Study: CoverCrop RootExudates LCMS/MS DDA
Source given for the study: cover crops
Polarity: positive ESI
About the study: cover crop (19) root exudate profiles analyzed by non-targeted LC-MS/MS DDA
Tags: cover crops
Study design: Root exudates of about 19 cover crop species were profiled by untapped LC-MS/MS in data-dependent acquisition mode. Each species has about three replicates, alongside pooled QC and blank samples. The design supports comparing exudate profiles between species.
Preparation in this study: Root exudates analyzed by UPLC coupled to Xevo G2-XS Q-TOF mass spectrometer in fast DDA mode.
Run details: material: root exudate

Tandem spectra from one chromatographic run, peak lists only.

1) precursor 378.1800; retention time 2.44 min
Dominant (above 30% of base peak): 142.120, 232.155, 233.157, 264.005. Intermediate (5-30%): 153.112, 156.984, 174.057, 182.992, 186.978, 188.097, 202.082, 203.165, 203.992, 205.084, 217.104, 223.089, 233.166, 235.957, 279.109, 282.107, 289.066, 338.007.

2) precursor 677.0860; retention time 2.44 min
Dominant (above 30% of base peak): 255.090, 269.036, 326.072, 327.062, 331.070, 362.097, 386.190, 423.348, 435.170, 455.129, 460.107, 483.105, 494.112, 505.080, 533.815, 537.099, 538.253, 569.315, 606.962, 609.236, 615.186, 660.264.

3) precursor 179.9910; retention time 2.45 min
Dominant (above 30% of base peak): 117.055, 162.011. Intermediate (5-30%): 81.047, 91.047, 93.042, 99.054, 101.036, 108.087, 117.061, 122.081, 123.070, 126.034, 127.043, 135.083, 140.036, 145.046, 145.052, 146.094, 146.101, 163.019, 163.082, 163.132.

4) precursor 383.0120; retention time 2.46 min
Dominant (above 30% of base peak): 84.048, 156.066, 166.125, 222.034, 255.175. Intermediate (5-30%): 113.035, 114.055, 125.118, 137.062, 142.053, 142.060, 166.119, 194.039, 204.021, 205.095, 210.153, 250.030, 252.130, 256.179, 264.031, 290.096, 306.191.

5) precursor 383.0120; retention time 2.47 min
Dominant (above 30% of base peak): 166.120, 222.032, 255.174. Intermediate (5-30%): 84.047, 96.046, 121.102, 137.051, 142.050, 156.076, 183.118, 184.049, 202.073, 208.068, 221.023, 223.045, 252.071, 252.159, 257.151, 365.163. Minor (below 5%): 177.105, 224.040, 268.029.

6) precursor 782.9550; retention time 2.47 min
Dominant (above 30% of base peak): 170.082, 188.092, 566.223. Intermediate (5-30%): 111.051, 128.069, 138.054, 162.081, 168.075, 189.102, 219.072, 361.136, 379.149, 405.147, 421.135, 423.171, 549.218, 608.220, 608.239, 608.259, 610.095, 646.838, 769.329.

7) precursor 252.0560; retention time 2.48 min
Dominant (above 30% of base peak): 175.068, 190.087, 201.045, 206.081, 216.074. Intermediate (5-30%): 123.048, 135.080, 145.064, 148.059, 152.031, 159.073, 160.061, 162.101, 163.075, 163.081, 175.058, 176.046, 176.054, 178.088, 190.123, 202.046, 206.117.

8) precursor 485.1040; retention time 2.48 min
Dominant (above 30% of base peak): 317.083. Intermediate (5-30%): 191.031, 201.075, 241.061, 254.029, 289.070, 296.108, 317.095, 318.083, 318.101, 341.063, 353.092, 354.091, 360.080, 368.119. Minor (below 5%): 72.085, 135.083, 216.098, 324.069, 333.061, 353.102, 391.148.

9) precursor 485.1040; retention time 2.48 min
Dominant (above 30% of base peak): 317.077, 317.088. Intermediate (5-30%): 105.021, 146.061, 169.081, 172.047, 180.025, 185.043, 191.039, 208.011, 213.145, 222.029, 246.999, 247.999, 288.071, 318.096, 320.129, 353.089, 368.131, 403.069, 422.097, 450.178.

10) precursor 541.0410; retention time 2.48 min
Dominant (above 30% of base peak): 158.084, 159.072, 188.099, 272.166, 287.143, 293.108, 331.169, 367.045, 378.154, 394.985, 423.127, 426.034, 426.066, 426.077, 441.211, 442.148, 446.113, 465.154, 478.176, 483.725, 523.085, 523.216.

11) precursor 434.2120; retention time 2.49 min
Dominant (above 30% of base peak): 154.087, 172.097, 263.159. Intermediate (5-30%): 149.116, 155.098, 228.115, 232.099, 246.143, 246.916, 254.144, 262.106, 262.117, 263.172, 285.007, 288.060, 304.100, 314.061, 318.121, 334.997, 345.092, 374.232, 417.124.

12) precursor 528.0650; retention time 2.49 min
Dominant (above 30% of base peak): 309.120, 413.052, 413.066, 488.226. Intermediate (5-30%): 128.071, 159.122, 203.033, 223.071, 241.093, 284.124, 293.019, 311.144, 338.004, 366.083, 367.157, 381.110, 390.066, 440.100, 462.039, 482.021, 483.143, 517.022.

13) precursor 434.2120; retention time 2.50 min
Dominant (above 30% of base peak): 172.095, 263.165, 373.152. Intermediate (5-30%): 126.061, 150.071, 154.078, 154.087, 156.061, 168.005, 172.106, 173.105, 178.078, 184.116, 246.136, 261.100, 263.153, 283.069, 289.095, 341.125, 346.125, 377.155, 434.213.

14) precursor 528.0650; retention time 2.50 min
Dominant (above 30% of base peak): 413.071. Intermediate (5-30%): 109.033, 139.083, 215.137, 232.180, 272.032, 273.068, 335.036, 343.074, 348.970, 353.036, 356.053, 382.037, 396.116, 408.030, 409.032, 411.065, 412.062, 446.022, 469.044, 484.089, 485.150.

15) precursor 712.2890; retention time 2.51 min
Dominant (above 30% of base peak): 178.135, 244.155, 262.170, 694.293. Intermediate (5-30%): 178.120, 179.150, 208.132, 208.149, 244.169, 250.033, 262.158, 263.171, 388.215, 400.162, 443.124, 468.233, 504.199, 507.112, 568.278, 623.066, 695.280, 695.305.

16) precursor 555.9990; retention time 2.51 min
Dominant (above 30% of base peak): 392.998, 418.970, 495.992. Intermediate (5-30%): 81.035, 304.972, 305.107, 306.116, 327.122, 349.001, 393.970, 394.000, 394.015, 395.092, 418.988, 422.097, 435.077, 435.974, 436.983, 437.000, 497.017, 539.015, 539.063.

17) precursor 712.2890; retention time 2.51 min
Dominant (above 30% of base peak): 244.155, 262.174, 388.201, 694.282, 694.309, 695.302. Intermediate (5-30%): 112.113, 178.121, 178.131, 208.127, 208.139, 213.049, 226.138, 262.160, 263.166, 389.212, 468.258, 500.152, 502.243, 548.094, 550.254, 695.280.

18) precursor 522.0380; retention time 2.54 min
Dominant (above 30% of base peak): 359.035, 402.010, 403.027, 462.027. Intermediate (5-30%): 145.056, 190.057, 198.086, 217.096, 246.008, 286.032, 295.054, 300.036, 313.029, 315.039, 317.023, 342.159, 358.049, 385.018, 402.024, 403.017, 425.040, 462.055.

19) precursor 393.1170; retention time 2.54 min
Dominant (above 30% of base peak): 156.068. Intermediate (5-30%): 84.040, 99.103, 118.088, 128.073, 130.043, 130.049, 130.057, 149.023, 154.130, 174.078, 175.041, 180.024, 192.061, 232.069, 235.005, 240.082, 241.102, 276.099, 302.170, 331.151, 335.096.

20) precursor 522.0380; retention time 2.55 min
Dominant (above 30% of base peak): 359.035, 403.027, 462.035. Intermediate (5-30%): 242.999, 286.040, 341.020, 347.011, 350.047, 360.039, 362.039, 385.011, 386.010, 402.006, 402.024, 403.001, 404.029, 433.054, 433.068, 463.047, 479.096, 504.071, 505.057.

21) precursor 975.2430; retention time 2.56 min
Dominant (above 30% of base peak): 474.174, 507.093, 975.233. Intermediate (5-30%): 474.197, 508.109. Minor (below 5%): 327.127, 417.116, 508.077, 508.128, 508.273, 522.086, 957.862, 958.374.

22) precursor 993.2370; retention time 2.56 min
Dominant (above 30% of base peak): 491.130. Intermediate (5-30%): 492.130, 525.098. Minor (below 5%): 418.386, 492.151, 493.112, 524.069, 526.074, 527.077, 849.563.

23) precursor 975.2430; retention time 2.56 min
Dominant (above 30% of base peak): 474.177, 507.088, 975.234. Intermediate (5-30%): 475.184, 508.103. Minor (below 5%): 171.063, 315.309, 426.331, 475.163, 496.154, 502.187, 502.202, 527.047, 751.535, 767.003, 787.159.

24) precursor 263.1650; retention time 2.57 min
Dominant (above 30% of base peak): 72.044, 98.097, 114.092, 130.086, 156.140, 174.144, 174.153. Intermediate (5-30%): 77.044, 81.080, 96.079, 99.109, 108.081, 116.109, 122.067, 136.042, 138.054, 157.141, 163.086, 174.130, 175.153, 182.049, 211.080.

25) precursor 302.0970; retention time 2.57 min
Dominant (above 30% of base peak): 111.057, 132.046, 151.067, 257.104, 284.109, 284.119. Intermediate (5-30%): 101.067, 102.052, 105.037, 106.070, 123.090, 130.051, 133.051, 139.980, 151.041, 174.087, 185.149, 227.088, 230.021, 258.103, 259.124, 284.150.

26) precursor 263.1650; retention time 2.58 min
Dominant (above 30% of base peak): 98.095, 98.101, 114.095, 130.085, 156.141, 174.147. Intermediate (5-30%): 56.048, 70.065, 72.043, 72.049, 96.083, 116.106, 130.094, 136.039, 138.125, 156.129, 157.142, 164.081, 175.156, 182.052, 190.096, 223.133.

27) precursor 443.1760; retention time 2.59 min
Dominant (above 30% of base peak): 281.150. Intermediate (5-30%): 70.067, 147.091, 158.146, 169.137, 184.082, 191.111, 202.124, 216.061, 233.098, 245.180, 262.138, 271.124, 282.152, 282.164, 291.108, 312.145, 318.141, 324.198, 357.110, 383.158, 426.156.

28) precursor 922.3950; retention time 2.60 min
Dominant (above 30% of base peak): 922.390. Intermediate (5-30%): 391.205, 534.247, 719.305. Minor (below 5%): 262.141, 302.071, 302.123, 302.138, 326.107, 391.171, 422.158, 472.140, 486.194, 532.218, 559.028, 582.155, 647.252, 703.216, 720.312, 755.175, 800.214, 877.312.

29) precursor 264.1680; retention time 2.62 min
Dominant (above 30% of base peak): 136.042, 182.047. Intermediate (5-30%): 55.055, 98.066, 99.040, 99.102, 130.051, 131.087, 131.092, 132.083, 136.077, 137.029, 138.056, 157.140, 166.093, 174.157, 175.150, 183.008, 209.054, 219.024, 219.041, 222.116.

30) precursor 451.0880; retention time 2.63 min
Dominant (above 30% of base peak): 245.033. Intermediate (5-30%): 130.047, 169.021, 186.992, 187.001, 188.083, 188.107, 201.037, 246.036, 262.148, 271.036, 326.087, 331.094, 343.039, 375.053, 419.088, 434.128. Minor (below 5%): 157.051, 160.955, 202.054, 205.037, 294.030.

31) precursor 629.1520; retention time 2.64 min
Dominant (above 30% of base peak): 185.132, 244.168, 261.094, 291.088, 345.187, 450.062, 453.075, 464.214, 467.108, 611.212, 612.235. Intermediate (5-30%): 173.093, 177.053, 293.091, 361.036, 399.066, 422.113, 437.108, 442.168, 444.992, 497.069, 497.267.

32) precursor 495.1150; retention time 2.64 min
Dominant (above 30% of base peak): 245.036, 321.090. Intermediate (5-30%): 130.124, 187.028, 201.055, 212.998, 213.012, 231.018, 232.163, 246.030, 256.128, 271.057, 285.047, 289.059, 344.054, 349.047, 357.108, 360.154, 393.004, 401.077, 419.092, 445.119.

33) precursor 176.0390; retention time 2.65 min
Dominant (above 30% of base peak): 130.066, 158.059, 158.065. Intermediate (5-30%): 77.041, 89.036, 89.043, 103.058, 105.036, 116.976, 117.035, 128.052, 130.032, 131.068, 131.074, 159.067. Minor (below 5%): 104.059, 116.982, 129.058, 131.036, 131.052, 146.097, 159.049.

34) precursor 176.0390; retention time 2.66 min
Dominant (above 30% of base peak): 130.065, 158.060. Intermediate (5-30%): 77.042, 89.943, 102.055, 103.055, 115.056, 117.034, 117.038, 128.050. Minor (below 5%): 72.988, 76.020, 93.064, 99.101, 104.048, 105.042, 106.046, 113.970, 131.068, 159.053, 159.062, 159.094.

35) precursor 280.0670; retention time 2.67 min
Dominant (above 30% of base peak): 120.083, 202.052. Intermediate (5-30%): 58.066, 82.067, 91.054, 93.070, 94.061, 127.072, 131.050, 136.058, 146.069, 149.094, 154.067, 164.040, 166.086, 170.096, 171.036, 201.046, 216.088, 245.135, 262.125, 262.139.

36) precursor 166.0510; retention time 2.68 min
Dominant (above 30% of base peak): 84.959. Intermediate (5-30%): 77.042, 80.042, 84.967, 104.057, 107.050, 109.060, 137.089, 140.066, 149.026. Minor (below 5%): 65.036, 78.033, 79.037, 82.066, 92.045, 100.988, 103.050, 103.057, 121.088, 124.047, 124.892, 152.058.

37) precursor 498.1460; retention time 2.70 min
Dominant (above 30% of base peak): 323.116, 351.114, 369.128. Intermediate (5-30%): 100.075, 126.061, 165.141, 169.061, 191.032, 201.090, 213.096, 215.006, 244.172, 266.055, 297.035, 298.093, 323.129, 351.132, 370.136, 398.083, 436.204, 462.187, 481.056.

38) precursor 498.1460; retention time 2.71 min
Dominant (above 30% of base peak): 323.119, 351.121, 369.127. Intermediate (5-30%): 110.064, 155.088, 191.107, 229.092, 252.121, 290.052, 298.095, 300.091, 322.989, 323.128, 326.207, 342.140, 352.122, 369.145, 370.130, 395.077, 411.175, 452.089, 452.160.

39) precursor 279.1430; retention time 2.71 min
Dominant (above 30% of base peak): 201.045, 201.054. Intermediate (5-30%): 72.044, 130.089, 146.064, 173.052, 202.047. Minor (below 5%): 134.097, 146.073, 167.090, 202.059.

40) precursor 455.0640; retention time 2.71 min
Dominant (above 30% of base peak): 187.024, 187.036, 213.007, 213.019, 231.017. Intermediate (5-30%): 97.003, 110.981, 115.014, 125.100, 154.957, 154.968, 191.067, 214.004, 214.015, 289.048, 289.059, 290.091, 290.113, 306.130, 313.141, 392.104, 423.083.

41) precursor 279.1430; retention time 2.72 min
Dominant (above 30% of base peak): 201.047. Intermediate (5-30%): 72.045, 130.089, 146.063, 173.050, 202.052. Minor (below 5%): 130.083, 151.070, 262.146.

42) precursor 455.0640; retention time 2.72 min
Dominant (above 30% of base peak): 154.966, 213.004, 231.017. Intermediate (5-30%): 110.972, 110.985, 115.010, 149.024, 155.085, 187.023, 187.096, 247.064, 289.058, 295.195, 316.068, 329.092, 391.081, 391.194, 393.119, 412.226, 437.229, 438.146, 453.115.

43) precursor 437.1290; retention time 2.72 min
Dominant (above 30% of base peak): 275.110, 276.046, 276.059. Intermediate (5-30%): 143.015, 144.069, 145.019, 156.024, 168.107, 180.022, 183.085, 187.006, 202.070, 204.983, 207.075, 226.035, 231.051, 232.047, 253.992, 272.027, 304.207, 379.179, 392.082.

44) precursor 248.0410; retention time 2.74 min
Dominant (above 30% of base peak): 110.973, 123.022. Intermediate (5-30%): 65.041, 75.004, 81.042, 86.952, 92.055, 93.014, 110.981, 115.007, 120.086, 121.076, 132.086, 145.016, 148.082, 149.027, 151.056, 154.968, 160.041, 162.093, 186.988, 189.106.

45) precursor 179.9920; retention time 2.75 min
Dominant (above 30% of base peak): 127.040, 162.009, 162.018. Intermediate (5-30%): 93.032, 98.946, 98.966, 107.051, 108.092, 110.039, 115.058, 117.076, 121.026, 121.094, 122.044, 122.115, 126.036, 127.051, 134.087, 135.001, 135.009, 137.078, 138.054.

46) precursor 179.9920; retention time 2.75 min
Dominant (above 30% of base peak): 162.012. Intermediate (5-30%): 65.041, 81.046, 83.026, 89.043, 104.059, 106.066, 107.046, 107.055, 107.090, 116.053, 117.060, 125.055, 126.029, 126.043, 127.035, 127.043, 134.107, 135.096, 145.058, 152.065, 163.018.

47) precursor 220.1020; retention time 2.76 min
Dominant (above 30% of base peak): 138.050, 138.057. Intermediate (5-30%): 92.054, 120.048, 121.085, 121.092, 139.058, 160.111, 162.017. Minor (below 5%): 84.054, 110.056, 119.091, 123.071, 128.069, 130.067, 133.082, 142.075, 148.110, 177.151, 202.048, 203.047, 205.100.

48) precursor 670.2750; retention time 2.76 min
Dominant (above 30% of base peak): 214.146, 652.281, 653.281. Intermediate (5-30%): 85.033, 157.048, 215.143, 232.147, 232.158, 303.044, 305.161, 398.223, 413.143, 417.090, 449.144, 450.172, 517.118, 552.099, 580.020, 582.248, 630.733, 652.314, 653.314.

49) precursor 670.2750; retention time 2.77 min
Dominant (above 30% of base peak): 214.152, 232.153, 652.288. Intermediate (5-30%): 151.042, 157.044, 175.063, 214.128, 258.085, 295.064, 328.186, 363.104, 385.059, 410.091, 482.068, 491.678, 502.240, 521.179, 541.102, 581.112, 652.350, 653.266, 654.304.

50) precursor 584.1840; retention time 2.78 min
Dominant (above 30% of base peak): 325.103. Intermediate (5-30%): 87.051, 179.143, 259.121, 322.868, 325.080, 343.171, 378.145, 385.177, 386.080, 392.111, 395.060, 418.105, 437.150, 437.164, 438.163, 443.121, 473.088, 530.951, 543.050, 566.256, 567.238.

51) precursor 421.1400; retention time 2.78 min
Dominant (above 30% of base peak): 138.061, 148.081, 173.089, 176.111, 208.092, 214.110, 217.106, 223.083, 224.128, 227.086, 255.079, 300.062, 310.165, 345.034, 362.186, 363.153, 363.169, 392.236, 403.152, 404.117, 404.185, 421.134.

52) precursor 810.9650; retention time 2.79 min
Dominant (above 30% of base peak): 170.079, 188.092, 218.065, 421.148, 608.214, 608.232. Intermediate (5-30%): 110.061, 126.055, 138.055, 168.065, 171.088, 188.104, 218.076, 376.207, 405.151, 407.670, 414.658, 422.159, 525.095, 561.026, 645.159, 691.551.

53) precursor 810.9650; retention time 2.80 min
Dominant (above 30% of base peak): 170.078, 188.092, 421.141, 608.232. Intermediate (5-30%): 112.053, 126.056, 128.069, 138.053, 170.090, 171.081, 189.101, 218.067, 371.133, 372.194, 405.147, 405.162, 423.156, 541.125, 609.221, 609.245, 638.224, 646.135.

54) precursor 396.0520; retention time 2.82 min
Dominant (above 30% of base peak): 226.031, 293.032. Intermediate (5-30%): 99.009, 110.974, 145.013, 146.010, 156.063, 167.018, 167.043, 171.116, 175.024, 188.038, 194.031, 202.075, 232.068, 237.148, 270.899, 294.033, 298.088, 351.197, 377.039, 379.147.

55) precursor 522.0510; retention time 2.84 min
Dominant (above 30% of base peak): 209.004. Intermediate (5-30%): 134.056, 145.100, 147.024, 165.017, 180.020, 223.083, 226.027, 272.080, 295.060, 299.115, 337.017, 341.064, 343.053, 356.180, 357.015, 360.142, 377.034, 388.328, 394.217, 425.067, 497.058.

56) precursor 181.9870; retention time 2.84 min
Dominant (above 30% of base peak): 127.042, 164.009. Intermediate (5-30%): 56.943, 81.964, 97.963, 97.971, 99.939, 119.015, 126.034, 128.045, 145.058, 147.005, 147.014, 165.012. Minor (below 5%): 56.947, 59.935, 67.033, 68.052, 99.028, 106.062, 162.011, 165.069.

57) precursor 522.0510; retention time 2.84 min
Dominant (above 30% of base peak): 209.001, 294.040, 357.018, 498.077. Intermediate (5-30%): 182.015, 186.045, 208.018, 209.010, 215.036, 226.032, 252.033, 273.084, 276.086, 323.053, 333.014, 338.990, 339.034, 341.059, 346.078, 348.077, 357.175, 497.072.

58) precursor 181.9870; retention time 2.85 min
Dominant (above 30% of base peak): 127.045, 164.005, 164.012. Intermediate (5-30%): 96.981, 97.967, 97.973, 100.942, 116.052, 117.056, 118.063, 126.033, 126.043, 136.107, 147.016, 153.064. Minor (below 5%): 70.028, 92.053, 96.007, 108.053, 132.079, 136.077, 168.091.

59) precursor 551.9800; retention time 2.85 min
Dominant (above 30% of base peak): 193.967, 237.955. Intermediate (5-30%): 220.952, 273.094, 533.208, 535.139. Minor (below 5%): 120.086, 149.096, 157.066, 157.112, 194.965, 205.129, 211.109, 238.966, 243.088, 272.067, 292.954, 297.966, 324.983, 372.169, 406.115, 439.235.

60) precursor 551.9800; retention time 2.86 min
Dominant (above 30% of base peak): 193.961, 193.969, 237.953. Intermediate (5-30%): 114.056, 192.126, 212.834, 237.968, 238.959, 263.095, 306.107, 342.179, 398.074, 432.972, 534.255, 535.146. Minor (below 5%): 165.966, 181.058, 193.054, 194.964, 271.179, 273.092, 353.031.
